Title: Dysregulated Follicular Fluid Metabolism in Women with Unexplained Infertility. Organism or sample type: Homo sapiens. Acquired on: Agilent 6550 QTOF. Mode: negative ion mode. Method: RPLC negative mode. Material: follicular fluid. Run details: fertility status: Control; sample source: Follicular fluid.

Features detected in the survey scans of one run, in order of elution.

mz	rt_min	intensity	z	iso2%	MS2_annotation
162.838	10.05	2.8e4	-	-
533.382	10.05	2.0e4	1	-
561.410	10.05	1.8e4	1	-
435.345	10.05	1.8e4	1	-
515.371	10.05	1.7e4	1	-
397.366	10.05	9.4e3	-	-
164.835	10.05	7.7e3	-	-
421.365	10.05	7.5e3	-	-
553.364	10.05	6.8e3	-	-
359.293	10.05	6.8e3	-	-
409.365	10.05	6.5e3	-	-
583.254	10.05	5.0e3	-	-
457.340	10.05	5.0e3	-	-
513.356	10.05	4.8e3	-	-
527.346	10.05	4.3e3	-	-
519.403	10.11	1.3e5	1	-
493.388	10.11	1.1e5	1	-
449.361	10.11	1.0e5	1	-	C28H49O4-
563.428	10.11	2.0e4	1	-
586.361	10.11	1.3e4	-	-
471.342	10.11	9.2e3	1	-
437.359	10.11	8.1e3	-	-
555.377	10.11	6.3e3	-	-
588.359	10.11	4.7e3	-	-
529.354	10.11	4.4e3	-	-
481.384	10.11	4.3e3	-	-
473.362	10.16	1.4e5	1	-
495.403	10.16	7.1e4	1	8
565.444	10.16	3.2e4	1	-
451.375	10.16	2.0e4	1	-
609.469	10.16	1.4e4	1	-
411.382	10.16	1.3e4	1	-
607.454	10.16	1.2e4	1	-
611.482	10.16	1.0e4	1	-
596.384	10.16	1.0e4	1	-
587.429	10.16	6.0e3	1	-
385.309	10.16	4.9e3	-	-
581.436	10.16	4.4e3	-	-
591.462	10.22	1.8e5	1	-
473.282	10.22	9.6e4	1	-
545.419	10.22	8.9e4	1	-
567.460	10.22	6.3e4	1	-
475.376	10.22	5.4e4	1	-
589.444	10.22	2.5e4	1	-
613.441	10.22	9.3e3	1	-
543.401	10.22	8.6e3	-	-
557.391	10.22	6.5e3	-	-
593.478	10.27	4.6e5	1	-
521.419	10.27	1.4e5	1	19
547.433	10.27	4.4e4	1	-
615.457	10.27	2.1e4	1	-
477.390	10.27	1.7e4	1	-
499.376	10.27	7.5e3	1	-
295.225	10.27	5.6e3	-	-
501.393	10.33	9.1e4	1	-
503.408	10.33	6.4e4	1	20	C32H55O4-
605.471	10.33	1.2e4	1	-
595.493	10.41	3.9e5	1	8
573.451	10.41	1.8e5	1	-
617.472	10.41	1.9e4	1	-
571.434	10.41	1.6e4	1	-
605.404	10.41	1.2e4	-	-
479.403	10.41	4.6e3	-	-
549.450	10.48	6.7e4	1	-
483.380	10.48	4.8e3	-	-
575.466	10.55	2.2e5	1	-
529.424	10.55	5.8e4	1	-
666.057	10.55	2.9e4	1	15
624.413	10.55	9.4e3	1	-
611.437	10.55	7.9e3	-	-
525.446	10.55	5.8e3	-	-
681.469	10.55	5.6e3	1	58
577.481	10.61	1.2e5	1	24
551.465	10.61	7.4e4	1	10
531.439	10.61	4.3e4	1	-
569.475	10.61	3.3e4	1	-
896.583	10.61	2.6e4	1	41
707.487	10.61	1.8e4	1	-
734.532	10.61	1.6e4	-	-
657.492	10.61	4.6e3	-	-
709.504	10.69	1.3e5	1	38
659.510	10.69	2.6e4	1	-
533.453	10.69	1.8e4	1	-
609.505	10.69	1.6e4	-	-
633.505	10.69	1.3e4	1	-
719.530	10.69	1.2e4	1	-
626.424	10.69	8.1e3	1	36
669.481	10.69	7.6e3	1	-
505.334	10.69	4.1e3	-	-
557.457	10.76	6.0e5	1	-
559.471	10.76	3.1e5	1	-
735.521	10.76	2.8e5	1	-
685.526	10.76	3.9e4	1	-
611.522	10.76	3.7e4	1	-	C37H71O6-
465.302	10.76	2.9e4	1	-
647.498	10.76	2.4e4	1	41
635.521	10.76	1.8e4	1	-
673.514	10.76	1.6e4	-	-
637.536	10.76	1.5e4	-	-
645.483	10.76	9.5e3	-	-
761.532	10.76	9.3e3	-	-
535.469	10.76	9.1e3	1	-
597.452	10.76	6.6e3	-	-
672.500	10.76	5.4e3	-	-
737.535	10.83	7.2e5	1	40
687.543	10.83	1.0e5	1	9
571.495	10.83	8.3e4	-	-
561.484	10.83	6.2e4	1	15
723.518	10.83	4.1e4	1	31
797.491	10.83	1.1e4	1	-
537.485	10.83	8.4e3	1	-
675.508	10.83	4.4e3	-	-
763.546	10.89	3.9e4	-	-
762.509	10.89	1.9e4	-	-
764.535	10.89	1.9e4	-	-
714.506	10.89	1.1e4	1	-
814.516	10.89	5.7e3	1	-
599.526	10.96	9.7e4	1	35
748.532	10.96	7.9e4	1	-
769.516	10.96	4.5e4	1	54
722.512	10.96	3.8e4	-	-
509.329	10.96	9.8e3	1	-
698.509	10.96	6.9e3	1	-
719.506	10.96	5.7e3	1	-
713.554	10.96	5.2e3	-	-
773.577	10.96	5.1e3	-	-
745.517	11.02	1.4e5	1	-
833.517	11.02	1.1e5	1	-	PI 34:2, C43H79O13P [M-H]-
857.517	11.02	1.1e5	1	-
766.539	11.02	5.5e4	1	-
721.515	11.02	2.9e4	-	-
790.532	11.02	1.7e4	-	-
881.515	11.02	1.3e4	1	-
842.621	11.02	9.7e3	-	-
716.520	11.02	4.8e3	-	-
807.504	11.02	4.5e3	-	-
860.631	11.02	4.3e3	-	-
782.498	11.02	4.2e3	1	-
792.531	11.08	4.2e5	1	46
816.531	11.08	2.7e5	1	70
840.530	11.08	7.6e4	1	78
859.530	11.08	5.5e4	1	-
750.540	11.08	5.2e4	1	22
742.537	11.08	4.7e4	-	-
818.621	11.08	4.6e4	1	35
844.639	11.08	4.2e4	-	-
883.531	11.08	2.8e4	1	-	PI 38:5, C47H81O13P [M-H]-
729.520	11.08	2.6e4	1	51
774.540	11.08	1.7e4	-	-
627.557	11.08	1.7e4	1	45
850.554	11.08	1.5e4	1	-
726.539	11.08	1.2e4	-	-
753.527	11.08	9.4e3	1	47
680.569	11.08	8.1e3	-	-
653.486	11.08	6.5e3	1	-
834.631	11.08	6.4e3	-	-
542.504	11.08	5.2e3	-	-
700.524	11.08	4.9e3	1	-
629.485	11.08	4.3e3	-	-
802.556	11.14	9.6e4	1	-	C43H81NO10P-
846.648	11.14	5.6e4	-	-
826.557	11.14	4.8e4	1	-	C45H81NO10P-
765.559	11.14	2.5e4	-	-
682.586	11.14	1.6e4	1	-
776.543	11.14	1.3e4	1	-
862.645	11.14	7.5e3	1	58
656.570	11.14	5.6e3	1	-
705.513	11.14	5.6e3	1	46
655.497	11.14	4.5e3	1	-
866.541	11.14	4.3e3	-	-
861.549	11.21	2.0e5	1	19	PI 36:2, C45H83O13P [M-H]-
828.568	11.21	4.2e4	1	-
848.650	11.21	1.9e4	-	-
800.534	11.21	1.6e4	1	-
852.567	11.21	1.0e4	1	-
570.535	11.21	6.5e3	-	-
885.550	11.29	5.5e5	1	23	PI 38:4, C47H83O13P [M-H]-
909.547	11.29	1.5e4	1	50	PI 40:6, C49H83O13P [M-H]-
778.552	11.29	1.2e4	1	-
744.550	11.29	1.1e4	-	-
838.574	11.29	4.5e3	1	-
854.587	11.34	2.7e4	1	-
780.561	11.34	5.5e3	1	-
820.560	11.44	2.0e5	1	39
844.561	11.44	1.4e5	1	58
830.583	11.44	4.1e4	1	24
868.559	11.44	2.1e4	1	70
770.563	11.44	1.2e4	1	21
843.610	11.44	1.0e4	-	-
867.629	11.44	7.0e3	-	-
878.585	11.44	4.3e3	1	-
913.574	11.44	4.2e3	1	-
848.576	11.51	2.2e4	-	-
834.702	11.51	1.4e4	-	-
836.713	11.51	1.1e4	-	-
855.650	11.51	6.3e3	-	-
838.725	11.51	6.1e3	-	-
869.641	11.51	4.4e3	-	-
845.626	11.59	5.3e4	-	-
819.610	11.65	2.7e4	-	-
944.813	11.65	1.2e4	1	-
918.799	11.65	5.5e3	-	-
946.825	11.71	1.2e4	1	50
920.808	11.71	5.7e3	-	-
960.738	11.91	5.2e3	1	-
986.753	11.95	5.1e3	1	-
833.626	11.97	8.6e3	1	-
988.769	12.06	7.7e3	1	37
771.633	12.13	4.1e3	1	-
821.624	12.23	4.5e4	1	39
797.648	12.23	7.9e3	1	-
847.643	12.27	1.1e5	1	-
857.669	12.27	5.2e3	1	-
912.650	12.27	4.9e3	1	-
824.626	12.36	7.5e3	1	-
835.641	12.48	2.0e4	1	40
905.599	12.59	1.0e4	1	-
799.664	12.59	5.1e3	-	-
396.995	12.59	4.9e3	-	-
497.004	12.59	4.5e3	-	-
849.654	12.65	9.8e4	1	-
852.660	12.65	1.2e4	1	-
495.003	12.65	4.9e3	-	-
519.005	12.65	4.8e3	-	-
611.010	12.65	4.4e3	-	-
603.008	12.65	4.4e3	-	-
661.011	12.65	4.3e3	-	-
473.280	12.70	7.9e3	1	-
354.995	12.70	6.2e3	-	-
455.001	12.70	5.6e3	-	-
405.000	12.70	5.4e3	-	-
573.006	12.70	4.8e3	-	-
402.998	12.70	4.7e3	-	-
613.009	12.70	4.7e3	-	-
557.006	12.70	4.5e3	-	-
567.005	12.70	4.5e3	-	-
549.004	12.70	4.4e3	-	-
627.010	12.70	4.3e3	-	-
244.983	12.70	4.3e3	-	-
617.008	12.70	4.3e3	-	-
879.582	12.70	4.2e3	-	-
473.000	12.75	5.7e3	-	-
408.996	12.75	5.6e3	-	-
434.998	12.75	5.0e3	-	-
370.998	12.75	4.9e3	-	-
621.009	12.75	4.3e3	-	-
563.006	12.75	4.3e3	-	-
659.012	12.75	4.2e3	-	-
907.610	12.81	1.5e4	1	62
358.995	12.81	6.3e3	-	-
348.995	12.81	5.6e3	-	-
396.997	12.81	5.5e3	-	-
965.566	12.81	5.3e3	-	-
489.002	12.81	5.2e3	-	-
485.001	12.81	5.1e3	-	-
523.001	12.81	5.1e3	-	-
414.998	12.81	5.1e3	-	-
410.997	12.81	5.1e3	-	-
531.001	12.81	5.0e3	-	-
483.004	12.81	5.0e3	-	-
581.002	12.81	4.9e3	-	-
426.999	12.81	4.9e3	-	-
232.986	12.81	4.8e3	-	-
605.007	12.81	4.7e3	-	-
545.005	12.81	4.7e3	-	-
681.009	12.81	4.6e3	-	-
503.002	12.81	4.5e3	-	-
561.006	12.81	4.5e3	-	-
607.008	12.81	4.5e3	-	-
591.007	12.81	4.5e3	-	-
579.008	12.81	4.4e3	-	-
539.004	12.81	4.3e3	-	-
683.013	12.81	4.3e3	-	-
577.008	12.81	4.2e3	-	-
657.010	12.81	4.2e3	-	-
639.009	12.81	4.2e3	-	-
625.008	12.81	4.1e3	-	-
356.995	12.88	7.3e3	-	-
437.001	12.88	5.5e3	-	-
386.997	12.88	5.4e3	-	-
513.004	12.88	5.2e3	-	-
272.996	12.88	5.0e3	-	-
569.007	12.88	4.8e3	-	-
493.001	12.88	4.7e3	-	-
565.007	12.88	4.7e3	-	-
459.000	12.88	4.7e3	-	-
461.000	12.88	4.6e3	-	-
583.008	12.88	4.6e3	-	-
585.007	12.88	4.6e3	-	-
553.006	12.88	4.5e3	-	-
641.010	12.88	4.4e3	-	-
575.007	12.88	4.4e3	-	-
615.009	12.88	4.4e3	-	-
597.009	12.88	4.2e3	-	-
541.004	12.88	4.2e3	-	-
423.000	12.94	6.1e3	-	-
477.003	12.94	5.0e3	-	-
442.999	12.94	4.7e3	-	-
619.009	12.94	4.7e3	-	-
527.004	12.94	4.4e3	-	-
595.006	12.94	4.1e3	-	-
392.995	12.99	5.7e3	-	-
290.992	12.99	5.3e3	-	-
433.001	12.99	5.2e3	-	-
505.001	12.99	5.1e3	-	-
312.997	12.99	4.6e3	-	-
416.998	13.05	5.9e3	-	-
378.995	13.05	5.7e3	-	-
413.000	13.05	5.7e3	-	-
499.002	13.05	4.4e3	-	-
559.006	13.05	4.4e3	-	-
645.009	13.05	4.4e3	-	-
623.008	13.05	4.3e3	-	-
593.008	13.05	4.2e3	-	-
360.995	13.09	5.8e3	-	-
306.994	13.09	5.8e3	-	-
278.988	13.09	5.3e3	-	-
310.995	13.09	4.9e3	-	-
479.002	13.09	4.7e3	-	-
967.570	13.09	4.6e3	-	-
669.012	13.09	4.3e3	-	-
451.001	13.14	5.7e3	-	-
537.005	13.14	4.9e3	-	-
551.007	13.14	4.5e3	-	-
421.001	13.21	4.9e3	-	-
394.996	13.26	5.2e3	-	-
631.007	13.26	4.3e3	-	-
643.010	13.26	4.1e3	-	-
383.000	13.31	5.4e3	-	-
457.000	13.31	5.1e3	-	-
511.002	13.31	4.9e3	-	-
635.010	13.31	4.1e3	-	-
232.986	13.35	5.0e3	-	-
424.999	13.35	4.9e3	-	-
647.012	13.35	4.3e3	-	-
633.011	13.35	4.1e3	-	-
336.995	13.40	6.4e3	-	-
372.998	13.40	6.2e3	-	-
452.999	13.40	5.2e3	-	-
509.002	13.40	4.6e3	-	-
332.994	13.41	5.4e3	-	-
469.002	13.41	5.2e3	-	-
491.000	13.41	5.1e3	-	-
346.996	13.41	5.1e3	-	-
515.005	13.41	4.8e3	-	-
529.004	13.41	4.7e3	-	-
693.013	13.41	4.2e3	-	-
322.996	13.43	6.5e3	-	-
463.002	13.43	5.2e3	-	-
525.003	13.43	4.6e3	-	-
260.994	13.43	4.5e3	-	-
599.007	13.43	4.4e3	-	-
447.000	13.54	4.6e3	-	-
475.000	13.58	5.2e3	-	-
116.995	13.62	1.0e4	-	-
246.996	13.62	5.5e3	-	-
280.990	13.68	6.6e3	-	-
501.003	13.68	5.3e3	-	-
821.562	13.68	4.5e3	-	-
374.995	13.73	6.1e3	-	-
376.996	13.73	5.9e3	-	-
364.996	13.73	4.9e3	-	-
248.993	13.77	5.9e3	-	-
314.992	13.77	5.6e3	-	-
377.083	13.81	5.7e3	-	-
471.001	13.81	4.9e3	-	-
262.994	13.81	4.4e3	-	-
244.984	13.85	5.5e3	-	-
284.995	13.85	5.2e3	-	-
467.000	13.85	4.9e3	-	-
214.993	13.85	4.6e3	-	-
480.998	13.92	4.7e3	-	-
316.990	13.97	6.4e3	-	-
818.537	13.97	5.5e3	-	-
547.006	14.01	4.9e3	-	-
629.010	14.01	4.1e3	-	-
282.987	14.05	6.3e3	-	-
178.993	14.05	5.0e3	-	-
601.009	14.05	4.6e3	-	-
601.525	14.11	7.5e3	-	-
430.996	14.11	5.7e3	-	-
278.990	14.11	5.6e3	-	-
816.529	14.13	6.2e3	1	-
270.981	14.13	4.4e3	-	-
793.532	14.18	5.3e3	-	-
384.997	14.18	5.0e3	-	-
226.994	14.18	4.3e3	-	-
571.495	14.23	2.1e4	-	-
270.987	14.23	4.9e3	-	-
258.994	14.23	4.5e3	-	-
533.006	14.33	4.8e3	-	-
232.985	14.39	5.3e3	-	-
401.000	14.44	6.1e3	-	-
240.990	14.46	5.5e3	-	-
380.994	14.48	6.2e3	-	-
487.003	14.49	5.1e3	-	-
428.998	14.49	4.9e3	-	-
320.993	14.49	4.5e3	-	-
599.526	14.51	2.0e4	-	-
572.498	14.51	8.1e3	-	-
